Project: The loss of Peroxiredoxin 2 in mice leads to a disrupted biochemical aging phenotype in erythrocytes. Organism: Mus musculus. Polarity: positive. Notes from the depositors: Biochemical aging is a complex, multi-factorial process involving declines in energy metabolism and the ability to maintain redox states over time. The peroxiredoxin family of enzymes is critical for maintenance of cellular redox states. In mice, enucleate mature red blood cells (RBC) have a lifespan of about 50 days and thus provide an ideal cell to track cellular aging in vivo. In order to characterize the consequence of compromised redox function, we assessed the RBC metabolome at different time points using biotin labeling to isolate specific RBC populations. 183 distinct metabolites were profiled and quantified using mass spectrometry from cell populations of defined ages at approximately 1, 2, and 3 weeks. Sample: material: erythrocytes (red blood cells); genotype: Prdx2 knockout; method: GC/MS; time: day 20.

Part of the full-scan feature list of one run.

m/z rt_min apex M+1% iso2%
209.2 3.31 1.4e5 - -
78.1 3.31 9.1e4 - -
283.1 3.32 7.0e4 - -
100.2 3.34 1.3e5 - -
66.5 3.34 7.0e4 - -
131.2 3.35 9.6e4 - -
99.2 3.35 1.5e5 - -
206.2 3.37 9.3e4 - -
52.7 3.37 8.1e4 - -
204.2 3.37 2.6e5 - -
67.0 3.37 1.8e5 - -
52.2 3.37 1.8e5 - -
115.1 3.37 1.3e5 - -
190.2 3.37 1.2e5 - -
51.8 3.37 1.1e5 - -
205.3 3.37 1.0e5 - -
98.1 3.37 9.1e4 - -
201.8 3.37 8.7e4 - -
130.5 3.37 6.9e4 - -
78.9 3.38 1.1e5 - -
280.6 3.38 1.1e5 - -
78.1 3.38 9.0e4 - -
51.1 3.38 8.5e4 - -
249.2 3.38 7.3e4 - -
200.2 3.38 1.3e5 19 -
282.2 3.38 8.9e4 - -
141.5 3.38 8.6e4 - -
82.2 3.39 8.0e4 - -
187.6 3.40 1.7e5 - -
206.5 3.40 1.1e5 - -
157.2 3.40 2.6e5 - -
104.1 3.40 2.0e5 - -
128.2 3.40 1.2e5 - -
114.4 3.41 2.3e5 - -
156.7 3.41 2.1e5 - -
141.1 3.41 1.8e5 - -
237.1 3.41 1.7e5 - -
84.1 3.41 1.5e5 - -
99.0 3.41 1.4e5 - -
129.1 3.41 1.2e5 - -
53.1 3.41 1.1e5 - -
88.1 3.41 1.1e5 - -
89.2 3.41 9.3e4 - -
155.9 3.41 8.8e4 - -
63.0 3.41 8.1e4 - -
119.0 3.41 7.4e4 - -
154.7 3.41 7.4e4 - -
62.0 3.41 6.9e4 - -
110.9 3.41 6.6e4 - -
113.4 3.41 1.2e5 - -
243.1 3.41 8.7e4 20 -
98.0 3.41 8.4e4 - -
65.4 3.41 7.5e4 - -
241.1 3.42 1.1e5 - -
151.2 3.42 7.3e4 - -
268.1 3.42 7.7e4 - -
266.3 3.42 7.4e4 - -
281.1 3.43 2.9e5 - -
267.1 3.43 1.5e5 - -
206.1 3.43 9.9e4 - -
66.0 3.43 9.8e4 - -
128.2 3.44 1.3e5 - -
96.1 3.44 8.5e4 - -
127.3 3.44 7.1e4 - -
129.1 3.45 3.0e5 - -
71.8 3.45 2.7e5 - -
157.2 3.45 8.9e4 - -
126.2 3.45 6.4e4 - -
132.9 3.45 9.3e4 - -
221.2 3.45 8.7e4 - -
241.1 3.47 1.1e5 - -
145.5 3.49 9.2e4 - -
127.9 3.49 6.3e4 - -
129.0 3.49 3.0e5 - -
133.1 3.49 1.4e5 - -
97.2 3.49 7.3e4 - -
98.0 3.50 2.6e5 - -
132.2 3.50 2.5e5 - -
103.1 3.50 2.1e5 - -
142.3 3.50 7.4e4 - -
83.2 3.50 7.0e4 - -
104.0 3.50 6.7e4 - -
80.6 3.50 6.5e4 - -
171.1 3.50 3.0e5 - -
95.2 3.50 7.3e4 - -
237.1 3.50 2.2e5 - -
96.0 3.50 9.2e4 - -
187.3 3.50 7.7e4 - -
53.3 3.51 7.5e4 - -
111.2 3.51 1.6e5 - -
206.3 3.51 1.3e5 - -
149.0 3.51 1.1e5 - -
52.2 3.51 1.0e5 - -
66.3 3.51 8.2e4 - -
67.1 3.51 8.0e4 - -
51.1 3.51 6.5e4 - -
68.1 3.52 2.5e5 - -
52.7 3.52 7.8e4 - -
178.2 3.53 2.3e5 19 11
149.3 3.53 1.2e5 - -
89.0 3.53 9.3e4 - -
84.4 3.53 9.1e4 - -
265.3 3.53 8.1e4 - -
50.3 3.53 6.7e4 - -
161.8 3.53 1.1e5 - -
150.3 3.53 1.1e5 - -
205.6 3.53 8.1e4 - -
162.2 3.54 1.1e5 - -
78.0 3.54 1.8e5 - -
63.1 3.54 7.1e4 - -
257.2 3.54 7.0e4 - -
170.1 3.54 2.4e5 - -
63.8 3.54 1.3e5 - -
186.3 3.54 1.1e5 - -
169.0 3.54 6.3e4 - -
208.1 3.55 1.7e5 - -
169.5 3.55 1.0e5 - -
112.0 3.55 1.2e5 - -
65.4 3.55 1.0e5 - -
139.3 3.55 7.5e4 - -
79.2 3.55 6.6e4 - -
129.1 3.56 2.9e5 - -
53.1 3.56 2.7e5 - -
125.9 3.56 1.6e5 - -
96.1 3.56 1.5e5 - -
83.0 3.56 1.4e5 - -
67.2 3.56 1.3e5 - -
127.2 3.56 1.1e5 - -
88.1 3.56 1.0e5 - -
209.1 3.56 1.0e5 - -
154.4 3.56 1.0e5 - -
82.2 3.56 8.5e4 - -
96.9 3.56 7.6e4 - -
99.2 3.56 3.1e5 - -
81.2 3.56 6.5e4 - -
205.9 3.57 6.7e4 - -
187.7 3.57 1.3e5 - -
91.0 3.57 7.5e4 - -
206.7 3.58 2.4e5 - -
96.4 3.58 8.1e4 - -
189.3 3.59 7.4e4 - -
60.2 3.59 1.0e5 - -
206.2 3.59 8.2e4 - -
146.3 3.60 1.6e5 - -
66.0 3.60 1.0e5 - -
133.1 3.61 1.1e5 - -
120.1 3.63 2.2e5 - -
105.1 3.63 2.2e5 - -
119.1 3.63 7.6e4 - -
115.0 3.63 6.6e4 - -
89.1 3.63 6.6e4 - -
129.1 3.64 2.4e5 - -
67.1 3.64 1.6e5 - -
149.5 3.64 8.7e4 - -
66.9 3.64 1.2e5 - -
145.1 3.64 1.9e5 - -
189.0 3.65 7.1e4 - -
132.8 3.65 7.1e4 - -
53.1 3.65 6.3e4 - -
54.3 3.66 1.3e5 - -
84.1 3.66 1.1e5 - -
54.1 3.66 8.3e4 - -
71.1 3.67 3.0e5 - -
128.3 3.67 1.1e5 - -
100.1 3.67 2.0e5 - -
102.1 3.67 1.4e5 - -
127.8 3.67 1.1e5 - -
115.2 3.67 7.5e4 - -
98.0 3.67 6.7e4 - -
129.1 3.67 3.0e5 - -
157.2 3.67 1.5e5 - -
173.2 3.67 1.2e5 - -
114.2 3.67 7.1e4 - -
172.3 3.67 6.8e4 - -
60.0 3.67 6.8e4 - -
126.1 3.69 8.1e4 - -
96.2 3.69 9.3e4 - -
134.8 3.69 7.2e4 - -
251.1 3.69 3.0e5 - -
285.1 3.69 1.9e5 - -
120.1 3.69 1.9e5 - -
179.1 3.69 1.7e5 - -
203.0 3.69 1.6e5 - -
277.2 3.69 1.5e5 - -
235.0 3.69 1.3e5 - -
248.1 3.69 1.3e5 - -
178.1 3.69 1.2e5 - -
95.7 3.69 1.1e5 - -
253.1 3.69 1.0e5 - -
104.1 3.69 9.4e4 - -
236.0 3.69 8.8e4 - -
268.1 3.69 8.3e4 - -
81.0 3.69 8.2e4 - -
161.3 3.69 7.5e4 - -
110.2 3.69 7.4e4 - -
164.1 3.69 7.0e4 - -
247.3 3.69 6.4e4 - -
177.0 3.70 2.2e5 - -
190.1 3.70 2.1e5 - -
252.2 3.70 2.0e5 - -
105.0 3.70 1.8e5 - -
277.5 3.70 1.6e5 - -
163.0 3.70 1.5e5 - -
134.0 3.70 1.5e5 - -
78.0 3.70 1.4e5 - -
119.1 3.70 1.3e5 - -
124.8 3.70 1.1e5 - -
165.1 3.70 1.1e5 - -
195.2 3.70 7.6e4 - -
113.1 3.70 6.4e4 - -
70.1 3.70 2.3e5 - -
278.6 3.70 2.2e5 - -
84.1 3.70 2.0e5 - -
71.1 3.70 1.7e5 - -
118.1 3.70 1.1e5 - -
64.0 3.70 7.0e4 - -
83.1 3.71 8.7e4 - -
261.2 3.71 6.6e4 - -
146.1 3.72 2.5e5 - -
148.1 3.72 2.1e5 - -
115.1 3.72 2.0e5 - -
218.2 3.72 1.9e5 - -
103.1 3.72 1.5e5 - -
117.0 3.72 1.5e5 - -
116.4 3.72 1.3e5 - -
149.1 3.72 1.3e5 - -
174.5 3.72 1.2e5 - -
204.2 3.72 1.2e5 - -
193.4 3.72 1.1e5 - -
145.2 3.72 9.8e4 - -
94.9 3.72 8.9e4 - -
225.2 3.72 7.9e4 - -
217.5 3.72 7.3e4 - -
174.0 3.72 2.5e5 - -
218.9 3.72 2.1e5 - -
101.0 3.72 8.6e4 - -
82.8 3.72 7.5e4 - -
71.5 3.74 1.3e5 - -
100.1 3.74 2.4e5 - -
68.5 3.75 7.7e4 - -
146.6 3.76 2.3e5 - -
170.0 3.76 1.1e5 - -
281.8 3.76 7.2e4 - -
70.0 3.77 1.2e5 - -
206.6 3.77 1.7e5 - -
105.0 3.77 1.3e5 - -
103.0 3.77 8.7e4 - -
190.6 3.77 8.0e4 - -
205.5 3.77 6.5e4 - -
91.0 3.78 9.4e4 - -
189.6 3.79 6.5e4 - -
68.5 3.79 1.0e5 - -
187.9 3.79 2.1e5 - -
57.1 3.81 6.5e4 - -
84.0 3.82 1.9e5 - -
119.1 3.82 8.4e4 - -
145.8 3.82 7.7e4 - -
158.2 3.83 1.3e5 18 -
209.1 3.84 1.2e5 - -
141.2 3.84 9.8e4 - -
265.1 3.84 7.9e4 - -
117.2 3.85 7.5e4 - -
145.6 3.85 6.6e4 - -
142.2 3.86 1.2e5 - -
193.3 3.86 7.4e4 - -
140.9 3.86 7.0e4 - -
131.1 3.87 7.1e4 - -
208.4 3.87 1.1e5 - -
112.7 3.88 1.1e5 - -
96.1 3.88 1.1e5 - -
99.1 3.88 9.4e4 - -
54.1 3.88 3.0e5 - -
114.0 3.88 2.9e5 - -
84.2 3.88 2.9e5 - -
154.0 3.88 1.5e5 11 -
168.0 3.88 1.3e5 - -
67.1 3.88 9.6e4 - -
52.2 3.88 6.7e4 - -
182.1 3.89 3.1e5 - -
106.1 3.89 1.9e5 10 -
97.1 3.89 1.8e5 - -
146.4 3.89 1.5e5 - -
83.7 3.89 1.4e5 - -
51.2 3.89 1.2e5 - -
50.3 3.89 9.6e4 - -
124.4 3.89 8.5e4 - -
154.3 3.89 8.0e4 13 -
94.0 3.89 6.3e4 - -
168.5 3.89 2.0e5 - -
113.1 3.89 1.3e5 - -
190.4 3.90 9.6e4 - -
205.4 3.90 7.7e4 - -
148.8 3.90 7.5e4 - -
120.1 3.91 2.7e5 14 -
133.1 3.91 1.2e5 - -
280.4 3.91 9.2e4 - -
103.2 3.91 6.6e4 - -
267.2 3.91 6.3e4 - -
105.1 3.91 2.6e5 - -
119.1 3.91 1.0e5 - -
188.3 3.92 2.1e5 - -
248.2 3.94 1.3e5 - -
149.1 3.94 9.7e4 - -
85.2 3.94 6.5e4 - -
209.2 3.95 1.1e5 - -
63.1 3.95 6.4e4 - -
76.1 3.95 2.0e5 - -
209.1 3.96 9.6e4 - -
172.1 3.96 8.7e4 - -
101.1 3.96 8.2e4 - -
61.1 3.96 6.8e4 - -
130.2 3.96 1.0e5 - -
57.4 3.96 7.8e4 - -
143.2 3.96 6.3e4 - -
68.5 3.98 8.1e4 - -
146.1 3.99 1.2e5 - -
191.1 4.00 1.4e5 - -
205.2 4.00 1.0e5 - -
251.3 4.01 8.5e4 - -
250.8 4.01 7.5e4 - -
145.3 4.01 6.7e4 - -
70.1 4.03 2.8e5 - -
124.1 4.03 2.1e5 - -
125.3 4.03 1.7e5 - -
113.1 4.03 1.6e5 - -
141.2 4.03 1.2e5 - -
54.1 4.03 1.2e5 - -
57.1 4.03 1.0e5 - -
112.2 4.03 7.8e4 - -
98.2 4.03 2.3e5 - -
55.1 4.03 1.7e5 - -
68.1 4.03 1.1e5 - -
84.1 4.03 9.8e4 - -
125.0 4.03 8.4e4 - -
53.2 4.03 7.9e4 - -
71.0 4.04 1.8e5 - -
96.1 4.04 1.1e5 - -
85.2 4.04 8.6e4 - -
156.1 4.04 7.4e4 - -
99.2 4.04 7.2e4 - -
169.6 4.04 7.0e4 - -
119.2 4.04 9.5e4 - -
57.6 4.06 1.1e5 - -
84.2 4.08 1.3e5 - -
114.2 4.08 7.7e4 - -
159.0 4.08 2.2e5 - -
134.1 4.08 1.8e5 - -
205.1 4.08 1.8e5 - -
250.2 4.08 1.6e5 - -
160.1 4.08 1.6e5 - -
118.2 4.08 1.4e5 - -
177.1 4.08 9.9e4 - -
104.0 4.08 7.9e4 - -
246.0 4.08 7.7e4 - -
139.0 4.08 6.9e4 - -
86.1 4.08 3.1e5 - -
178.1 4.08 2.9e5 - -
265.2 4.08 2.8e5 - -
189.2 4.08 2.6e5 - -
137.1 4.08 2.6e5 - -
103.0 4.08 2.5e5 - -
70.1 4.08 2.3e5 - -
220.2 4.08 2.0e5 - -
119.1 4.08 2.0e5 - -
87.1 4.08 2.0e5 - -
105.0 4.08 1.8e5 11 -
57.1 4.08 1.8e5 - -
116.1 4.08 1.8e5 - -
121.0 4.08 1.8e5 - -
167.0 4.08 1.7e5 - -
206.2 4.08 1.7e5 - -
196.0 4.08 1.7e5 22 -
193.2 4.08 1.4e5 - -
66.1 4.08 1.4e5 - -
172.3 4.08 1.4e5 - -
85.1 4.08 1.3e5 - -
155.1 4.08 1.2e5 - -
63.1 4.08 1.2e5 - -
60.1 4.08 1.2e5 - -
190.2 4.08 1.2e5 - -
136.1 4.08 1.1e5 - -
55.1 4.08 1.1e5 - -
122.0 4.08 1.1e5 - -
143.1 4.08 1.0e5 - -
125.8 4.08 9.7e4 - -
157.1 4.08 9.7e4 - -
219.2 4.08 9.4e4 - -
81.0 4.08 8.3e4 - -
128.8 4.08 8.3e4 - -
123.2 4.08 7.8e4 - -
98.8 4.08 7.7e4 - -
88.8 4.08 7.5e4 - -
112.9 4.08 7.1e4 - -
179.2 4.08 6.8e4 - -
91.0 4.08 6.5e4 - -
89.3 4.08 6.4e4 - -
257.0 4.08 6.4e4 - -
172.8 4.09 2.5e5 - -
144.2 4.09 2.4e5 - -
122.7 4.09 1.1e5 - -
